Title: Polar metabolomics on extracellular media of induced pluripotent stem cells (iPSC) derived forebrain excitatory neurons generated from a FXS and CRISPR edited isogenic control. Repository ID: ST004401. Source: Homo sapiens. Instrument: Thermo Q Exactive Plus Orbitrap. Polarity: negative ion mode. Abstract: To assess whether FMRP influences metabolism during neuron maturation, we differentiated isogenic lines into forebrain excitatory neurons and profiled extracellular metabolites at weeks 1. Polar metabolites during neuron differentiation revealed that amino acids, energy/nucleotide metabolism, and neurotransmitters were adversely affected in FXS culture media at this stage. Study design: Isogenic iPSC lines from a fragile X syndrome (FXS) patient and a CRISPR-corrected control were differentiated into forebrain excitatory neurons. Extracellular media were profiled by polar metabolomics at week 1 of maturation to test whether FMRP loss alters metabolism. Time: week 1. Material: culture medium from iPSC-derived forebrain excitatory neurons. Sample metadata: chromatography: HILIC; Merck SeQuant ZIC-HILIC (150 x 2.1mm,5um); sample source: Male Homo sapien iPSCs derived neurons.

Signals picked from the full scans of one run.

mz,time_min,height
137.103,5.81,3.3e5
131.090,5.83,9.2e6
109.039,5.83,2.5e6
82.028,5.83,1.0e6
130.091,5.85,1.4e6
130.092,5.85,9.7e5
148.043,5.88,2.4e6
114.055,5.88,6.3e5
130.040,5.90,8.5e5
91.029,5.95,1.4e6
132.056,5.97,2.7e6
83.024,5.97,2.5e6
109.040,5.97,2.3e6
118.040,5.97,1.1e6
148.051,5.97,1.0e6
136.051,5.97,9.7e5
92.024,5.97,9.5e5
133.051,5.97,8.6e5
82.029,5.97,8.0e5
114.055,5.97,7.3e5
82.040,5.97,6.5e5
123.055,5.97,6.0e5
149.046,5.97,5.7e5
81.044,5.97,5.7e5
134.046,5.97,5.1e5
108.019,5.97,5.0e5
110.035,5.97,4.8e5
130.092,5.97,3.7e5
116.049,5.97,3.4e5
216.089,5.97,3.3e5
161.046,5.97,3.2e5
203.082,5.99,1.4e7
89.023,6.02,2.4e6
145.051,6.02,1.6e6
411.057,6.02,3.5e5
497.173,6.02,3.2e6
91.029,6.04,1.0e6
516.224,6.04,7.5e5
463.164,6.07,5.1e5
322.069,6.09,8.4e5
93.033,6.09,5.4e5
134.046,6.09,4.9e5
80.964,6.09,4.9e5
225.064,6.09,3.3e5
145.051,6.11,1.5e6
146.045,6.11,6.7e5
76.969,6.11,5.1e5
158.081,6.14,4.6e5
278.125,6.16,1.0e6
137.035,6.16,1.0e6
93.045,6.16,6.0e5
145.051,6.26,1.5e6
106.980,6.28,4.2e5
106.040,6.35,7.1e6
130.040,6.35,7.4e5
120.056,6.35,7.1e5
174.076,6.38,4.6e5
166.054,6.45,9.7e5
145.051,6.48,2.2e6
81.044,6.48,3.8e5
151.025,6.50,8.0e5
94.979,6.55,2.7e6
186.113,6.55,6.0e5
89.023,6.57,1.6e6
237.091,6.59,6.3e6
132.056,6.59,2.8e6
131.035,6.59,1.7e6
130.040,6.59,1.1e6
114.055,6.59,1.0e6
122.975,6.59,9.5e5
120.056,6.59,9.3e5
147.067,6.59,6.2e5
116.066,6.59,3.9e5
214.073,6.59,3.6e5
237.124,6.62,8.6e5
76.969,6.62,6.5e5
106.980,6.62,5.0e5
116.071,6.64,7.9e7
117.074,6.64,4.5e6
230.103,6.64,3.9e5
107.035,6.69,4.2e6
145.051,6.69,1.6e6
91.029,6.69,1.2e6
105.045,6.69,6.1e5
93.033,6.69,5.1e5
116.074,6.69,4.0e5
106.040,6.71,6.8e6
132.056,6.71,2.0e6
134.046,6.71,5.1e5
115.058,6.71,3.5e5
172.061,6.76,4.3e6
122.975,6.76,8.6e5
306.120,6.78,1.0e6
76.969,6.78,8.0e5
128.071,6.78,7.6e5
340.104,6.78,7.5e5
172.957,6.81,4.5e5
132.056,6.83,1.3e6
114.051,6.83,4.4e5
130.086,6.86,8.7e6
